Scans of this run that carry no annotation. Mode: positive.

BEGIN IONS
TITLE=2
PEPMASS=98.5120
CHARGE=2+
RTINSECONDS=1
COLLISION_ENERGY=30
55.0549 15
55.7760 3
56.0505 4
56.9428 6
57.0340 5
57.9355 12
58.0660 4
70.0656 15
71.0497 9
71.6817 4
72.9376 25
79.0545 21
81.0702 100
87.0044 25
90.9477 10
97.0096 9
98.5121 6
113.9641 20
116.9721 5
116.9952 4
131.9743 15
132.2350 4
END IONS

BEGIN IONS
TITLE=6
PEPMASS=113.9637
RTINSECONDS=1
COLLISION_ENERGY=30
50.4810 83
57.0803 79
59.8191 80
72.5109 86
73.2971 100
93.2758 75
93.9729 87
97.4224 78
END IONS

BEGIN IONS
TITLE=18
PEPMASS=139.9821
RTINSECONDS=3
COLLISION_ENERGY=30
63.5218 17
93.5850 19
103.1997 17
104.7662 19
110.5642 19
116.3425 21
116.9662 100
139.9823 90
END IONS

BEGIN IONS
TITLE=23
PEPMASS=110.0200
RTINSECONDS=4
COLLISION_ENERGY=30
70.7679 100
78.8057 78
102.9821 80
END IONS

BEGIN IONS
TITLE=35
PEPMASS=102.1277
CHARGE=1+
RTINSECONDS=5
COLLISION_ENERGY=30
50.7067 100
END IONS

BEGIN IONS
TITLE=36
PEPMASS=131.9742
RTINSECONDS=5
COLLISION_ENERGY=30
56.0302 70
60.6097 67
69.5218 79
70.6093 74
72.9376 100
89.3415 90
90.9476 87
92.2461 72
98.3641 64
128.6146 64
END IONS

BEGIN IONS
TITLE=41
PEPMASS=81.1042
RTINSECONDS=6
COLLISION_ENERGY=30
53.0392 6
56.9654 3
65.9941 4
79.0546 20
81.1043 100
END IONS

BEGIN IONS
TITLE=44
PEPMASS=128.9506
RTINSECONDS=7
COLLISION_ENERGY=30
51.8598 31
60.3724 31
68.6833 100
87.2745 40
97.4236 77
114.2194 36
121.7561 34
123.9414 35
END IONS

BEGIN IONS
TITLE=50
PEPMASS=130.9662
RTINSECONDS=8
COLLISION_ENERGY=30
70.5062 90
70.8976 100
77.4914 94
112.4059 98
112.9230 86
END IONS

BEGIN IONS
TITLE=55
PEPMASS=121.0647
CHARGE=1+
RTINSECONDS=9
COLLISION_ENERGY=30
51.3003 100
89.1654 100
END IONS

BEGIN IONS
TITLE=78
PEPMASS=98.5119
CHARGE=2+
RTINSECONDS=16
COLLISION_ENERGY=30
52.7056 6
55.0549 18
55.9349 9
56.9428 16
57.9354 22
70.0247 10
70.0656 14
71.0496 10
72.9376 42
79.0546 23
81.0701 100
84.2337 6
87.0039 55
90.9477 17
96.0097 7
97.0089 8
98.5122 8
110.5304 7
113.9637 33
131.9743 22
140.4656 7
154.9908 7
END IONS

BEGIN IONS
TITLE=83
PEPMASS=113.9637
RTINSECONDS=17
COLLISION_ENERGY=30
53.1829 95
56.6088 100
57.6258 99
58.4535 89
60.4764 89
70.1155 90
70.6063 94
90.8609 82
END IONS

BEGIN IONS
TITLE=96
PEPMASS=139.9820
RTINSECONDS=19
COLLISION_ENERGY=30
70.4603 19
97.4238 19
112.8799 17
116.9662 100
139.9824 50
END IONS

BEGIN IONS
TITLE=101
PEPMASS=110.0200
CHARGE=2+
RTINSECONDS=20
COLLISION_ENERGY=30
70.7664 100
70.9383 79
92.1137 80
93.4419 72
128.8705 77
149.3336 78
169.2533 83
END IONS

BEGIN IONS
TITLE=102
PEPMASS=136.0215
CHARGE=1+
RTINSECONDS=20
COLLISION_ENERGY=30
64.7680 52
74.1338 46
75.1493 46
136.0219 100
END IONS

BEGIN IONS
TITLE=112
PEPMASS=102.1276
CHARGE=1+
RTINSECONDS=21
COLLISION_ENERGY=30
50.6416 40
53.8285 43
69.1165 100
88.2650 38
97.4223 81
97.4279 46
END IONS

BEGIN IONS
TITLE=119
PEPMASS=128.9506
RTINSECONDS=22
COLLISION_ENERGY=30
61.9619 86
79.6281 100
END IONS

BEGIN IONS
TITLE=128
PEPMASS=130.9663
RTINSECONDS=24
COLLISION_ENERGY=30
51.9439 79
55.7002 78
57.1175 83
57.1204 70
63.4215 68
64.9954 85
70.0130 100
73.7386 72
100.6310 74
END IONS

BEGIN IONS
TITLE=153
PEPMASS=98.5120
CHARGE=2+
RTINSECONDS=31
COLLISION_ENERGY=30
51.4257 6
55.0549 14
56.9428 9
57.0342 6
57.9354 19
58.2690 5
70.0223 5
70.0656 14
71.0497 13
72.9377 33
79.0546 26
81.0702 100
87.0043 30
87.0087 5
90.9479 14
93.4348 5
98.5118 7
108.9578 5
113.9639 23
115.9639 7
123.3323 5
131.9746 12
END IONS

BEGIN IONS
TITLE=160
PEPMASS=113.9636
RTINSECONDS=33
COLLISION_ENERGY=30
59.8906 84
60.0236 99
65.0864 86
67.8605 98
70.6049 100
END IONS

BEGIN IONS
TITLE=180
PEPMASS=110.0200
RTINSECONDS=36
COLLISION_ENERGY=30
54.6911 77
59.5705 74
59.9321 68
62.8019 73
62.8061 72
66.0559 78
66.7794 87
70.2323 100
71.9478 71
END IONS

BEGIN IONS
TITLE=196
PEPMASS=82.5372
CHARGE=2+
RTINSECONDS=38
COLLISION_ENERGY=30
50.5164 2
62.0244 7
71.0296 100
71.5301 14
72.0283 6
73.5322 2
80.0347 17
80.5353 3
81.0333 1
82.5373 22
91.5424 2
94.0451 3
100.0243 17
101.0250 2
118.0348 6
123.0403 2
END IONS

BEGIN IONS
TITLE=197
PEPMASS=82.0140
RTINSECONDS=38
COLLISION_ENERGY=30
56.9654 5
62.0244 8
71.0296 100
80.0347 17
82.0140 3
END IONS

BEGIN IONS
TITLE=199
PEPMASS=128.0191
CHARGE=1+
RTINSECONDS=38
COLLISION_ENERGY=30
86.9928 39
100.0243 42
105.0036 58
128.0191 100
END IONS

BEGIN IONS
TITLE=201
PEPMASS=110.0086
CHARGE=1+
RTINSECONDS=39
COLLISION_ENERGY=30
54.3579 96
55.2183 89
95.6983 100
END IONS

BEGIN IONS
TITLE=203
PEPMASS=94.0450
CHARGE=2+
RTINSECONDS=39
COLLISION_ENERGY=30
50.5164 2
62.0243 5
68.0500 2
71.0296 100
71.5301 12
72.0283 7
73.5323 1
80.0347 27
80.5352 5
81.0332 2
82.0140 1
82.5373 22
83.0381 3
83.5359 1
89.0398 1
91.5424 3
94.0451 3
100.0243 7
118.0348 3
END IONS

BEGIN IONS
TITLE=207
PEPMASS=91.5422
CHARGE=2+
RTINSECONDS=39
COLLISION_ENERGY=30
56.9654 5
58.0143 3
69.0704 7
80.0346 30
80.5352 6
81.0335 8
82.0142 25
89.0396 8
91.5425 5
96.0444 8
100.0243 100
101.0251 12
102.0220 8
117.0510 4
117.9598 3
118.0348 65
119.0362 6
120.0326 4
123.0403 5
136.0455 15
136.0756 7
141.0503 7
END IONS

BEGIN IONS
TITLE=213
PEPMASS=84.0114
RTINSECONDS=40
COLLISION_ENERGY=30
55.0549 1
56.0501 3
56.9654 6
60.9583 1
60.9959 1
63.0231 5
67.0549 2
71.0296 1
71.9524 2
72.0284 100
81.0334 29
84.0116 4
END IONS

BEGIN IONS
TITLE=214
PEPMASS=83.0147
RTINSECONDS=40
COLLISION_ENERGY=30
62.0243 6
71.0296 100
72.0283 19
80.0347 24
81.0333 5
END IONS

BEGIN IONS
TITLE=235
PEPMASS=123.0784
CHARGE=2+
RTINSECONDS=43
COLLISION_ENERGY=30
66.2849 75
70.5614 75
71.0572 83
76.8184 85
162.2883 89
173.5961 96
202.0690 100
226.4197 86
END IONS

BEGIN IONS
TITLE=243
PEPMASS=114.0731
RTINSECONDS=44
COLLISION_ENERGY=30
54.8072 80
68.2455 78
96.6281 81
101.7628 84
103.7381 87
108.1757 100
110.9318 86
END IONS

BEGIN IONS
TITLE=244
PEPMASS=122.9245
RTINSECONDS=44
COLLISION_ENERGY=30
61.5412 45
67.0990 47
69.1244 89
69.1280 93
94.2650 48
97.4236 100
105.1379 49
115.6833 43
END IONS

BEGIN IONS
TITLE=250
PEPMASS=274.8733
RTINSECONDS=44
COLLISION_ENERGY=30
122.9245 100
190.9120 5
206.8861 2
207.0508 1
END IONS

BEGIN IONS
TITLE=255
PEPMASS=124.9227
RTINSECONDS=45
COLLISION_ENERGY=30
56.6986 41
58.0867 37
62.2669 40
68.5984 95
72.8418 49
80.8154 38
82.7483 45
97.4241 100
118.9792 41
END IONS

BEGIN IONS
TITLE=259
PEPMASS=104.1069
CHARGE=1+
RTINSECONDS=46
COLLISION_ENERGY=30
57.8693 26
68.6990 24
68.7960 100
69.8420 27
73.5618 26
83.3253 26
97.4257 35
END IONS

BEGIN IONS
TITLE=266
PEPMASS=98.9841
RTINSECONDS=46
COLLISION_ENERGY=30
70.0657 2
84.0810 2
98.9841 100
END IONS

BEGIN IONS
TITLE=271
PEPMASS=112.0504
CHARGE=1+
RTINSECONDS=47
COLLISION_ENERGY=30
57.0880 57
70.0877 100
77.3724 78
91.2621 51
97.4245 65
102.6266 59
END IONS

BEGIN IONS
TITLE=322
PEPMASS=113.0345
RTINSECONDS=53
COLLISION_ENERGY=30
50.0937 76
56.4740 78
69.4263 79
73.2683 79
85.0979 100
85.9579 82
END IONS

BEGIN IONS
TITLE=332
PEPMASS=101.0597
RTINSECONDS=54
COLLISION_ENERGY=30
53.0967 87
58.3489 100
59.5424 100
75.7505 92
END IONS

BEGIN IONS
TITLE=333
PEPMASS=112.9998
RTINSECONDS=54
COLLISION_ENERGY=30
50.4599 31
63.4791 32
67.9373 33
69.2090 100
69.6166 33
75.0527 34
79.3807 34
97.4239 61
END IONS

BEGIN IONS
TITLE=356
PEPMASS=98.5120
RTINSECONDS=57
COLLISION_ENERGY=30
69.0340 45
70.0658 74
81.0702 100
87.0043 34
END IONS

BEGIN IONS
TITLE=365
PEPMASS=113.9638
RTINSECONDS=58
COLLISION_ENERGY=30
53.8803 84
54.3031 87
54.5904 100
77.9957 94
87.7159 82
97.3767 79
END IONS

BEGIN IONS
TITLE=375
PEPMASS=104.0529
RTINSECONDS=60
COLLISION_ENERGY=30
64.3924 97
68.1398 83
70.3074 100
74.6945 83
92.3927 88
98.0629 77
END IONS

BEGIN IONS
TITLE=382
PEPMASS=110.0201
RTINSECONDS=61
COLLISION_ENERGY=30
51.0484 68
51.3033 69
51.5154 76
67.1554 60
69.9881 100
74.1988 65
84.6917 63
99.0743 72
END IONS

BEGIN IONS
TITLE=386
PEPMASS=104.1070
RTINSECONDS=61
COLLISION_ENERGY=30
91.3674 100
END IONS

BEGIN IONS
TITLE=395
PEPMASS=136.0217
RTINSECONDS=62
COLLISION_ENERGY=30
56.9859 28
57.1229 31
136.0216 100
END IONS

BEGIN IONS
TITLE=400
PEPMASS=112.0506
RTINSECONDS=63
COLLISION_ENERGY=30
58.8719 72
65.1846 77
65.4678 70
70.0873 100
70.5884 72
71.5167 71
80.3959 78
97.4232 99
97.7845 90
104.6937 74
END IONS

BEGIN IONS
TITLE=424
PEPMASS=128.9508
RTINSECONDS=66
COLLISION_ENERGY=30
61.6472 79
73.9463 87
86.7684 82
95.6533 96
110.3811 100
END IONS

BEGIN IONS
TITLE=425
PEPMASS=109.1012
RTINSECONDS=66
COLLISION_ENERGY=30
50.1165 100
END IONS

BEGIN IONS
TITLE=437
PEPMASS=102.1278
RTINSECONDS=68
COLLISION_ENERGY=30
53.1403 100
54.1958 93
63.6859 80
64.4211 76
80.0862 96
80.6240 96
85.3366 85
88.2562 94
93.0302 81
94.6338 78
END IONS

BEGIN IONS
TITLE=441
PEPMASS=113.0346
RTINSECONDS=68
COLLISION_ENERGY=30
64.6139 82
81.4090 100
END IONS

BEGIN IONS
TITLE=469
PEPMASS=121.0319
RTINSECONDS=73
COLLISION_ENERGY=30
54.4769 90
57.9328 94
83.6642 100
91.7158 92
106.5023 88
END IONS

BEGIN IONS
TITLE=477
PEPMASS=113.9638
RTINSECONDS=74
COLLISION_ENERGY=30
50.8869 100
54.6164 96
55.4029 93
73.6228 96
END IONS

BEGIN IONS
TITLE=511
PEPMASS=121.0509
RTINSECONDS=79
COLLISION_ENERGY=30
66.4585 25
68.4662 100
74.0599 22
89.9056 21
97.4239 75
101.1764 23
END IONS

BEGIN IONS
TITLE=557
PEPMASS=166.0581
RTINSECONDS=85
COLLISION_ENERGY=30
103.0542 4
107.0492 2
120.0529 1
120.0807 100
121.0841 4
124.0473 2
131.0491 4
END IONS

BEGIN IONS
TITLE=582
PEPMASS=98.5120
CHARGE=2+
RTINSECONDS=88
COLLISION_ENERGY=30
53.0027 5
53.0391 7
55.0548 8
57.0340 7
69.0340 18
69.4531 8
70.0657 24
71.0132 34
71.0496 13
72.9376 12
73.1062 4
79.0545 23
81.0338 6
81.0701 100
87.0042 12
90.9478 5
98.5117 8
113.9638 13
115.9642 5
116.9946 14
131.9747 8
140.0110 5
END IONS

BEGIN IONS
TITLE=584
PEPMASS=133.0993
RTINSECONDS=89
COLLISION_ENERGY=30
54.0156 3
68.9058 3
70.0739 15
86.0965 23
87.0998 100
89.0456 3
131.1089 3
END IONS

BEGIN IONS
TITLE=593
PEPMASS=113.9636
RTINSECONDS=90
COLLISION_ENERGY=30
53.0564 76
65.8620 77
76.1333 82
78.0439 80
97.4242 100
END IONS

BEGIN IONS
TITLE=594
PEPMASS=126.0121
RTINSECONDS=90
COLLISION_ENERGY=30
56.7797 24
68.5926 100
77.0721 22
95.1235 24
97.4221 42
97.4280 34
END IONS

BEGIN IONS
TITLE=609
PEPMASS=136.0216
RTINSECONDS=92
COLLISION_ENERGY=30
57.6764 44
58.7966 49
65.3775 49
70.6110 48
72.5080 46
86.6874 47
97.4253 53
109.1315 42
136.0214 100
END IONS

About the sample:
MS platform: Thermo Scientific Q Exactive Plus
